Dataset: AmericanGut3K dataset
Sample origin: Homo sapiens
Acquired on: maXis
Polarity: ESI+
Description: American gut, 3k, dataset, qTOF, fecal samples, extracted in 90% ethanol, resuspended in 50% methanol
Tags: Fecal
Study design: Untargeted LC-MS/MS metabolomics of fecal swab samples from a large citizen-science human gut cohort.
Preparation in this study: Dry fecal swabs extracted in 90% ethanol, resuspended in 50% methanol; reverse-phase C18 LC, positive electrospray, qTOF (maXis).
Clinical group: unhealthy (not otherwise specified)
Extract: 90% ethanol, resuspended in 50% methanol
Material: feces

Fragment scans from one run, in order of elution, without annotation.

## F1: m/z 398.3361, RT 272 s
peaks = [
    (398.341, 100),
    (243.934, 5),
    (396.309, 5),
    (302.114, 5),
    (348.080, 4),
    (215.142, 4),
    (247.943, 4),
    (162.972, 4),
    (285.040, 4),
    (131.077, 3),
    (122.101, 3),
    (151.978, 3),
    (319.183, 3),
    (223.094, 3),
    (99.079, 3),
    (219.141, 3),
    (280.031, 3),
    (379.101, 3),
    (351.171, 3),
    (160.113, 3),
    (303.219, 3),
    (310.930, 3)
]

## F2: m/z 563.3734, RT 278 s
peaks = [
    (563.379, 100),
    (561.324, 85),
    (211.134, 17),
    (89.056, 15),
    (455.927, 14),
    (501.454, 13),
    (263.134, 11),
    (549.068, 11),
    (87.042, 11),
    (340.336, 11),
    (133.079, 10),
    (459.075, 10),
    (158.101, 10),
    (245.983, 10),
    (321.121, 10),
    (423.367, 10),
    (529.141, 9),
    (160.119, 9),
    (210.114, 9),
    (260.214, 9),
    (542.072, 9),
    (182.101, 8)
]

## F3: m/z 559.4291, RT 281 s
peaks = [
    (117.087, 100),
    (541.403, 79),
    (133.081, 42),
    (542.389, 41),
    (559.428, 37),
    (175.127, 25),
    (401.138, 23),
    (336.193, 23),
    (262.180, 21),
    (296.210, 21),
    (147.099, 20),
    (336.676, 18),
    (233.181, 18),
    (440.183, 18),
    (221.142, 17),
    (440.923, 17),
    (470.961, 17),
    (531.606, 17),
    (318.871, 17),
    (142.095, 16),
    (306.376, 16),
    (316.115, 16)
]

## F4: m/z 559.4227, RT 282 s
peaks = [
    (117.089, 100),
    (541.389, 86),
    (557.287, 51),
    (89.056, 50),
    (175.130, 33),
    (177.113, 31),
    (178.114, 28),
    (169.118, 26),
    (245.041, 26),
    (253.069, 26),
    (279.886, 26),
    (241.136, 25),
    (446.134, 24),
    (556.273, 24),
    (349.127, 23),
    (143.108, 23),
    (134.099, 21),
    (544.392, 21),
    (232.113, 19),
    (286.019, 19),
    (321.136, 19),
    (349.251, 19)
]

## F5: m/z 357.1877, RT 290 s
peaks = [
    (357.187, 100),
    (187.056, 9),
    (260.137, 8),
    (268.108, 7),
    (297.127, 5),
    (355.243, 5),
    (119.087, 5),
    (234.136, 5),
    (115.071, 5),
    (135.078, 5),
    (137.096, 5),
    (227.077, 4),
    (215.174, 4),
    (337.215, 4),
    (133.094, 4),
    (233.064, 4),
    (342.044, 4),
    (173.131, 3),
    (313.149, 3),
    (297.070, 3),
    (203.020, 3),
    (257.117, 3)
]

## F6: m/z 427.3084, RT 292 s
peaks = [
    (171.137, 100),
    (409.278, 14),
    (172.140, 13),
    (410.289, 4)
]

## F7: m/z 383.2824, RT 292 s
peaks = [
    (171.137, 100),
    (172.140, 11),
    (365.255, 8)
]

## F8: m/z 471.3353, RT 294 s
peaks = [
    (171.137, 100),
    (453.305, 16),
    (172.141, 10),
    (454.308, 5),
    (471.334, 4),
    (133.085, 3)
]

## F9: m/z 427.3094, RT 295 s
peaks = [
    (171.137, 100),
    (409.278, 14),
    (172.140, 13),
    (410.283, 5)
]

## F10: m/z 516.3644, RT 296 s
peaks = [
    (171.137, 100),
    (514.359, 24),
    (497.332, 18),
    (172.140, 12),
    (498.335, 5),
    (89.058, 4),
    (133.084, 4)
]

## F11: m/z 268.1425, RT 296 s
peaks = [
    (268.143, 100),
    (171.137, 24),
    (161.065, 18),
    (233.066, 18),
    (251.080, 16),
    (163.026, 14),
    (205.094, 14),
    (181.034, 10),
    (145.018, 7),
    (196.083, 7),
    (207.051, 7),
    (189.042, 5),
    (152.054, 4),
    (128.061, 4),
    (139.052, 4),
    (149.009, 4),
    (169.193, 4),
    (233.131, 3),
    (180.996, 3),
    (189.165, 3),
    (251.199, 3),
    (224.116, 3)
]

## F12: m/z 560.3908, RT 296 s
peaks = [
    (171.137, 100),
    (558.385, 51),
    (541.359, 23),
    (172.140, 11),
    (542.361, 6),
    (133.084, 6),
    (89.058, 5),
    (560.391, 3),
    (177.111, 3)
]

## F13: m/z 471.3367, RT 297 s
peaks = [
    (171.137, 100),
    (453.305, 15),
    (172.140, 12),
    (454.310, 6),
    (89.059, 4)
]

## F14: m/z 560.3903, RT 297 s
peaks = [
    (171.137, 100),
    (558.384, 51),
    (541.359, 24),
    (172.140, 12),
    (542.360, 7),
    (133.084, 6),
    (89.058, 5)
]

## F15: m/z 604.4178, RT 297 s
peaks = [
    (171.137, 100),
    (602.411, 53),
    (585.384, 16),
    (172.140, 11),
    (133.084, 6),
    (89.058, 6),
    (586.387, 4),
    (604.418, 3)
]

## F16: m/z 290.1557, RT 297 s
peaks = [
    (290.155, 100),
    (171.136, 37),
    (207.051, 18),
    (174.072, 9),
    (163.026, 8),
    (251.080, 7),
    (196.083, 6),
    (225.061, 6),
    (161.062, 5),
    (277.075, 5),
    (172.149, 4),
    (139.049, 4),
    (260.942, 4),
    (205.088, 4),
    (233.070, 3),
    (117.075, 3),
    (218.100, 3),
    (277.102, 3),
    (219.102, 3),
    (135.039, 3),
    (183.095, 3),
    (204.078, 3)
]

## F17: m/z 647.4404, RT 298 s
peaks = [
    (171.136, 100),
    (647.439, 28),
    (629.410, 16),
    (172.140, 11),
    (133.084, 6),
    (630.413, 6),
    (89.058, 5),
    (177.111, 4)
]

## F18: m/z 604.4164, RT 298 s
peaks = [
    (171.137, 100),
    (602.411, 53),
    (585.382, 16),
    (172.140, 11),
    (89.058, 6),
    (133.084, 6),
    (586.387, 5),
    (604.415, 3)
]

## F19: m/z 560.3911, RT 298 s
peaks = [
    (171.136, 100),
    (558.385, 44),
    (541.357, 19),
    (172.140, 11),
    (133.084, 6),
    (542.361, 5),
    (89.058, 4),
    (177.111, 3)
]

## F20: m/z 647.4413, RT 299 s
peaks = [
    (171.137, 100),
    (647.440, 16),
    (172.140, 12),
    (629.411, 11),
    (133.085, 7),
    (89.058, 6),
    (630.413, 4)
]

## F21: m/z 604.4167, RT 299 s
peaks = [
    (171.137, 100),
    (602.411, 48),
    (585.385, 15),
    (172.140, 12),
    (133.084, 7),
    (89.058, 6),
    (586.388, 4),
    (604.418, 4)
]

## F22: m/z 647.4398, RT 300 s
peaks = [
    (171.137, 100),
    (647.441, 17),
    (629.411, 12),
    (172.141, 11),
    (89.058, 9),
    (133.084, 6),
    (177.111, 3)
]

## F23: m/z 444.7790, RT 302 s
peaks = [
    (171.136, 100),
    (133.085, 18),
    (89.059, 14),
    (127.111, 14),
    (172.138, 9),
    (177.109, 7),
    (171.102, 5),
    (221.138, 4),
    (429.125, 4),
    (276.155, 4),
    (443.187, 3),
    (251.166, 3),
    (87.040, 3),
    (436.271, 3)
]

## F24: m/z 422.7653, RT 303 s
peaks = [
    (171.137, 100),
    (89.058, 15),
    (127.110, 14),
    (172.143, 9),
    (177.111, 7),
    (144.076, 6),
    (166.092, 5),
    (232.128, 5),
    (229.143, 4),
    (109.102, 4),
    (374.137, 4),
    (134.085, 3),
    (385.181, 3),
    (312.684, 3)
]

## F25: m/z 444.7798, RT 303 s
peaks = [
    (171.136, 100),
    (133.085, 14),
    (172.140, 13),
    (429.114, 6),
    (436.267, 5),
    (177.112, 5),
    (127.109, 4),
    (210.115, 3),
    (145.099, 3)
]

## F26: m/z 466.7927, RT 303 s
peaks = [
    (171.137, 100),
    (133.086, 12),
    (407.203, 6),
    (172.139, 6),
    (458.801, 5),
    (273.168, 5),
    (347.179, 5),
    (295.678, 5),
    (409.151, 4),
    (210.119, 4),
    (134.089, 4),
    (251.146, 3),
    (127.109, 3),
    (254.141, 3)
]

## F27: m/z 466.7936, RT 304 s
peaks = [
    (171.137, 100),
    (407.204, 12),
    (133.084, 11),
    (89.059, 11),
    (172.138, 10),
    (347.176, 7),
    (207.128, 4),
    (273.165, 4),
    (277.091, 4),
    (166.088, 4),
    (127.106, 4),
    (109.098, 3),
    (458.270, 3)
]

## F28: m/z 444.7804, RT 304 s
peaks = [
    (171.137, 100),
    (89.058, 17),
    (133.081, 15),
    (172.139, 12),
    (127.110, 7),
    (205.155, 5),
    (229.141, 5),
    (87.042, 4),
    (429.112, 4),
    (177.110, 4),
    (88.046, 3),
    (145.043, 3)
]

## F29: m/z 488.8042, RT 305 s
peaks = [
    (171.136, 100),
    (133.084, 25),
    (89.061, 19),
    (480.060, 12),
    (425.218, 10),
    (203.029, 9),
    (172.140, 9),
    (146.094, 8),
    (486.286, 8),
    (87.048, 8),
    (487.259, 8),
    (166.043, 7),
    (353.216, 7),
    (232.129, 7),
    (144.070, 7),
    (191.074, 6),
    (293.168, 6),
    (329.107, 6),
    (331.028, 6),
    (480.295, 6),
    (482.280, 6),
    (138.094, 6)
]

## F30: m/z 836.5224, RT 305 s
peaks = [
    (171.137, 100),
    (836.519, 52),
    (172.141, 12),
    (201.087, 10),
    (834.517, 10),
    (145.100, 10),
    (177.110, 10),
    (215.160, 10),
    (167.085, 9),
    (736.487, 8),
    (237.138, 8),
    (191.090, 7),
    (819.485, 7),
    (676.838, 7),
    (800.994, 7),
    (729.008, 7),
    (163.026, 7),
    (236.104, 7),
    (557.363, 7),
    (685.659, 7),
    (703.398, 7),
    (309.249, 7)
]

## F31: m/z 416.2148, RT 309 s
peaks = [
    (119.084, 100),
    (135.078, 12),
    (120.089, 10),
    (416.214, 5),
    (136.080, 5),
    (391.148, 4),
    (129.053, 4),
    (373.123, 3)
]

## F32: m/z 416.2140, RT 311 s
peaks = [
    (119.084, 100),
    (120.089, 19),
    (135.078, 15),
    (281.130, 5),
    (391.144, 5),
    (151.075, 4),
    (221.153, 4),
    (107.082, 3)
]

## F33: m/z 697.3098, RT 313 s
peaks = [
    (697.305, 100),
    (695.406, 20),
    (172.955, 19),
    (133.086, 15),
    (256.180, 13),
    (197.131, 11),
    (670.730, 9),
    (694.132, 9),
    (577.252, 9),
    (214.176, 9),
    (167.081, 8),
    (221.154, 8),
    (423.167, 8),
    (484.877, 8),
    (512.974, 8),
    (89.057, 8),
    (318.175, 8),
    (518.244, 8),
    (634.318, 8),
    (486.125, 8),
    (694.371, 8),
    (335.214, 7)
]

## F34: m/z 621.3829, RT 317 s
peaks = [
    (540.006, 100),
    (621.383, 91),
    (475.995, 37),
    (477.990, 35),
    (393.968, 34),
    (558.015, 28),
    (290.925, 24),
    (413.977, 24),
    (243.939, 20),
    (245.937, 20),
    (351.964, 19),
    (332.938, 19),
    (331.950, 17),
    (349.966, 17),
    (357.147, 17),
    (415.971, 17),
    (186.963, 16),
    (246.919, 16),
    (291.934, 16),
    (619.401, 16),
    (269.936, 15),
    (455.995, 15)
]

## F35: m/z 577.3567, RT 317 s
peaks = [
    (577.355, 100),
    (575.368, 12),
    (574.352, 9),
    (98.982, 8),
    (405.226, 7),
    (143.090, 6),
    (574.388, 6),
    (121.103, 5),
    (169.106, 5),
    (145.103, 5),
    (185.151, 5),
    (401.245, 5),
    (89.055, 5),
    (168.995, 5),
    (499.298, 4),
    (339.247, 4),
    (461.268, 4),
    (123.115, 4),
    (209.080, 4),
    (481.258, 4),
    (155.068, 4),
    (467.303, 4)
]

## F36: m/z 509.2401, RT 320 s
peaks = [
    (509.238, 100),
    (269.212, 19),
    (329.180, 15),
    (312.986, 14),
    (408.742, 13),
    (389.193, 12),
    (309.211, 12),
    (465.164, 12),
    (187.149, 11),
    (187.122, 11),
    (263.140, 10),
    (203.145, 10),
    (157.101, 9),
    (450.223, 9),
    (506.333, 9),
    (185.152, 9),
    (228.029, 9),
    (449.204, 9),
    (97.098, 9),
    (117.069, 9),
    (506.217, 9),
    (210.974, 8)
]

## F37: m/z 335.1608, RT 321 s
peaks = [
    (335.164, 100),
    (165.124, 11),
    (155.005, 10),
    (195.074, 9),
    (117.067, 8),
    (203.119, 8),
    (203.090, 7),
    (85.097, 7),
    (187.072, 7),
    (317.216, 6)
]

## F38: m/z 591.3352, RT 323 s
peaks = [
    (591.330, 100),
    (589.356, 16),
    (334.204, 10),
    (273.184, 9),
    (557.391, 9),
    (227.205, 8),
    (80.052, 8),
    (221.134, 8),
    (566.780, 8),
    (573.282, 7),
    (133.061, 7),
    (297.152, 7),
    (420.200, 7),
    (543.337, 7),
    (137.118, 7),
    (173.139, 7),
    (193.127, 7),
    (199.056, 7),
    (521.729, 7),
    (143.081, 6),
    (201.166, 6),
    (415.216, 6)
]

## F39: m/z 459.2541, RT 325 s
peaks = [
    (412.203, 100),
    (241.183, 90),
    (417.209, 86),
    (457.270, 78),
    (414.147, 67),
    (401.689, 65),
    (139.049, 63),
    (131.083, 57),
    (231.009, 55),
    (303.203, 55),
    (370.674, 53),
    (413.266, 53),
    (135.084, 51),
    (199.128, 51),
    (323.237, 51),
    (456.178, 51),
    (242.286, 47),
    (159.086, 45),
    (203.186, 45),
    (302.955, 45),
    (456.298, 45),
    (277.204, 43)
]

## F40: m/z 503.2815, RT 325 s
peaks = [
    (503.282, 100),
    (500.254, 13),
    (458.179, 12),
    (440.150, 9),
    (201.165, 9),
    (417.135, 8),
    (165.104, 8),
    (257.016, 7),
    (463.207, 7),
    (277.157, 7),
    (441.221, 7),
    (166.086, 7),
    (259.094, 7),
    (402.172, 6),
    (144.077, 6),
    (345.287, 6),
    (247.165, 6),
    (115.051, 6),
    (336.049, 6),
    (369.224, 6),
    (172.136, 6),
    (380.251, 6)
]

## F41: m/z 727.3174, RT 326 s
peaks = [
    (727.319, 100),
    (725.344, 51),
    (667.297, 50),
    (225.165, 36),
    (605.293, 35),
    (665.317, 19),
    (703.296, 17),
    (487.230, 15),
    (687.293, 15),
    (323.261, 15),
    (285.181, 13),
    (607.268, 12),
    (360.180, 11),
    (572.328, 10),
    (195.116, 10),
    (609.283, 10),
    (226.166, 10),
    (371.167, 10),
    (668.308, 9),
    (606.290, 9),
    (721.326, 9),
    (547.260, 8)
]

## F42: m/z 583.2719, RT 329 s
peaks = [
    (583.278, 100),
    (581.293, 79),
    (523.254, 25),
    (521.277, 16),
    (463.223, 14),
    (171.135, 13),
    (580.279, 6),
    (461.267, 6),
    (522.271, 5),
    (133.099, 5),
    (401.227, 5),
    (403.214, 5),
    (524.262, 5),
    (159.109, 4),
    (283.162, 4),
    (261.182, 4),
    (87.043, 4),
    (95.084, 4),
    (343.179, 4),
    (131.085, 4),
    (199.134, 4),
    (262.128, 4)
]

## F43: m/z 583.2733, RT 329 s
peaks = [
    (581.293, 100),
    (583.276, 95),
    (521.271, 29),
    (463.227, 21),
    (523.257, 20),
    (171.137, 14),
    (403.212, 11),
    (461.249, 10),
    (201.165, 10),
    (401.234, 9),
    (259.206, 8),
    (197.159, 7),
    (344.185, 6),
    (402.241, 6),
    (119.083, 5),
    (185.131, 4),
    (341.216, 4),
    (414.193, 4),
    (160.127, 4),
    (464.241, 4),
    (159.113, 4),
    (525.287, 4)
]

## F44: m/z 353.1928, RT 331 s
peaks = [
    (353.189, 100),
    (331.187, 13),
    (293.169, 8),
    (109.102, 8),
    (151.146, 8),
    (103.040, 6),
    (313.187, 6),
    (258.098, 6),
    (261.111, 5),
    (119.061, 5),
    (213.056, 5),
    (98.062, 5),
    (274.121, 5),
    (128.070, 4),
    (95.072, 4),
    (134.016, 4),
    (351.176, 4),
    (91.053, 4),
    (117.068, 4),
    (179.087, 4),
    (196.051, 4),
    (231.178, 4)
]

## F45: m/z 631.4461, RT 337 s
peaks = [
    (199.168, 100),
    (631.446, 22),
    (613.416, 17),
    (200.172, 11),
    (133.084, 6),
    (614.422, 6),
    (89.058, 4),
    (177.112, 3)
]

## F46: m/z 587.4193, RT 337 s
peaks = [
    (199.168, 100),
    (569.390, 13),
    (587.420, 13),
    (200.172, 13),
    (133.084, 5),
    (570.394, 5),
    (89.058, 5)
]

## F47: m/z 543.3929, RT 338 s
peaks = [
    (199.168, 100),
    (525.362, 17),
    (200.172, 13),
    (543.391, 8),
    (89.058, 5),
    (133.085, 4),
    (526.366, 4)
]

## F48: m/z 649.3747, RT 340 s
peaks = [
    (649.381, 100),
    (647.435, 9),
    (347.222, 5),
    (591.369, 4),
    (231.080, 4),
    (227.200, 3),
    (646.434, 3),
    (227.183, 3),
    (145.098, 3),
    (525.291, 3),
    (151.163, 3),
    (592.384, 3),
    (155.007, 2),
    (247.206, 2),
    (618.353, 2),
    (279.118, 2),
    (171.147, 2),
    (200.182, 2),
    (210.114, 2),
    (646.289, 2),
    (183.126, 2),
    (309.199, 2)
]

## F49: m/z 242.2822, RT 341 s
peaks = [
    (242.282, 100),
    (85.100, 7),
    (216.081, 6),
    (174.134, 4)
]

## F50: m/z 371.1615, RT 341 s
peaks = [
    (371.162, 100),
    (85.059, 8),
    (96.089, 8),
    (369.223, 8),
    (105.068, 6),
    (207.055, 6),
    (215.181, 6),
    (199.056, 5),
    (213.083, 5),
    (235.208, 5),
    (353.046, 5),
    (108.089, 4),
    (123.039, 4),
    (199.173, 4),
    (347.197, 4),
    (133.091, 4)
]

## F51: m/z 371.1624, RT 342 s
peaks = [
    (371.160, 100),
    (308.145, 8),
    (328.199, 8),
    (225.081, 7),
    (225.179, 6),
    (254.933, 6),
    (296.766, 6),
    (99.075, 5),
    (235.169, 5),
    (352.286, 5),
    (285.158, 5),
    (224.151, 4),
    (369.074, 4),
    (161.127, 4),
    (369.238, 4)
]

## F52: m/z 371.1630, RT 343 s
peaks = [
    (371.164, 100),
    (328.196, 7),
    (131.086, 6),
    (219.184, 6),
    (369.287, 5),
    (347.206, 4),
    (165.872, 4),
    (79.053, 3),
    (92.054, 3),
    (112.036, 3),
    (91.048, 3),
    (300.163, 3),
    (313.191, 3),
    (348.215, 3),
    (330.188, 3),
    (98.095, 3),
    (346.216, 3),
    (135.114, 2),
    (119.082, 2),
    (213.057, 2),
    (352.150, 2),
    (369.219, 2)
]

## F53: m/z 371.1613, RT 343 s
peaks = [
    (371.162, 100),
    (369.216, 14),
    (236.756, 7),
    (103.123, 6),
    (250.919, 6),
    (342.049, 6),
    (159.016, 5),
    (369.318, 5),
    (347.211, 5),
    (328.191, 4),
    (337.702, 4),
    (348.125, 4),
    (190.075, 4),
    (258.228, 4),
    (276.106, 4),
    (329.199, 4),
    (144.072, 3),
    (324.175, 3)
]

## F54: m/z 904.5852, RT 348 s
peaks = [
    (904.585, 100),
    (171.135, 33),
    (215.128, 31),
    (172.138, 25),
    (259.156, 15),
    (901.413, 15),
    (171.115, 14),
    (143.083, 12),
    (303.181, 11),
    (900.421, 10),
    (569.412, 10),
    (134.089, 9),
    (188.152, 9),
    (561.344, 9),
    (901.022, 9),
    (260.160, 8),
    (269.230, 8),
    (839.450, 8),
    (901.549, 8),
    (186.138, 8),
    (281.708, 8),
    (409.247, 8)
]

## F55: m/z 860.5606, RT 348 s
peaks = [
    (860.557, 100),
    (171.136, 91),
    (215.127, 85),
    (216.131, 17),
    (172.139, 17),
    (171.103, 16),
    (739.395, 15),
    (89.057, 15),
    (199.171, 14),
    (303.182, 11),
    (199.137, 11),
    (179.113, 10),
    (857.472, 10),
    (858.499, 10),
    (781.524, 10),
    (437.181, 9),
    (197.125, 9),
    (383.219, 9),
    (347.201, 9),
    (107.083, 8),
    (332.228, 8),
    (857.548, 8)
]

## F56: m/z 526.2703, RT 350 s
peaks = [
    (526.270, 100),
    (465.245, 95),
    (405.224, 73),
    (345.204, 45),
    (203.178, 35),
    (466.251, 30),
    (523.285, 27),
    (133.099, 27),
    (147.115, 23),
    (524.284, 21),
    (463.270, 18),
    (285.178, 13),
    (511.380, 12),
    (123.118, 11),
    (406.228, 11),
    (403.251, 10),
    (467.257, 10),
    (121.100, 9),
    (263.205, 9),
    (346.205, 9),
    (225.180, 8),
    (199.167, 7)
]

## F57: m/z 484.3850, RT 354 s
peaks = [
    (467.357, 100),
    (484.387, 81),
    (327.201, 49),
    (89.058, 48),
    (133.083, 37),
    (468.363, 30),
    (85.098, 14),
    (177.113, 13),
    (273.245, 11),
    (221.134, 8),
    (229.214, 8),
    (195.121, 7),
    (283.179, 6),
    (87.043, 6),
    (117.092, 6),
    (423.328, 6),
    (239.140, 5),
    (178.117, 5),
    (181.013, 5),
    (474.805, 5),
    (336.205, 4),
    (479.801, 4)
]

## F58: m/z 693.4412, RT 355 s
peaks = [
    (693.442, 100),
    (690.445, 28),
    (691.461, 23),
    (689.449, 14),
    (690.389, 10),
    (385.185, 6),
    (227.205, 6),
    (89.060, 6),
    (397.173, 5),
    (515.302, 5),
    (493.311, 4),
    (397.240, 4),
    (637.313, 4),
    (397.278, 4),
    (133.079, 4),
    (541.408, 4),
    (395.282, 4),
    (553.533, 4),
    (611.897, 4),
    (213.147, 4),
    (277.214, 4),
    (179.085, 4)
]

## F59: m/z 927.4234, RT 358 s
peaks = [
    (927.427, 100),
    (925.443, 48),
    (866.402, 13),
    (747.369, 12),
    (826.547, 12),
    (212.154, 12),
    (867.418, 11),
    (924.552, 11),
    (177.111, 10),
    (923.539, 10),
    (687.327, 10),
    (805.513, 10),
    (748.368, 10),
    (923.431, 9),
    (566.343, 9),
    (925.564, 9),
    (425.267, 9),
    (745.394, 9),
    (171.118, 9),
    (385.176, 8),
    (249.164, 8),
    (362.233, 8)
]

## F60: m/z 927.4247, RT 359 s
peaks = [
    (925.444, 100),
    (927.420, 96),
    (924.561, 25),
    (685.361, 23),
    (865.427, 21),
    (625.334, 19),
    (209.134, 17),
    (195.114, 16),
    (925.568, 15),
    (687.340, 15),
    (868.404, 14),
    (425.258, 14),
    (866.418, 14),
    (923.547, 14),
    (385.184, 13),
    (867.406, 13),
    (867.454, 13),
    (87.042, 13),
    (704.334, 13),
    (568.846, 12),
    (847.584, 12),
    (579.281, 12)
]
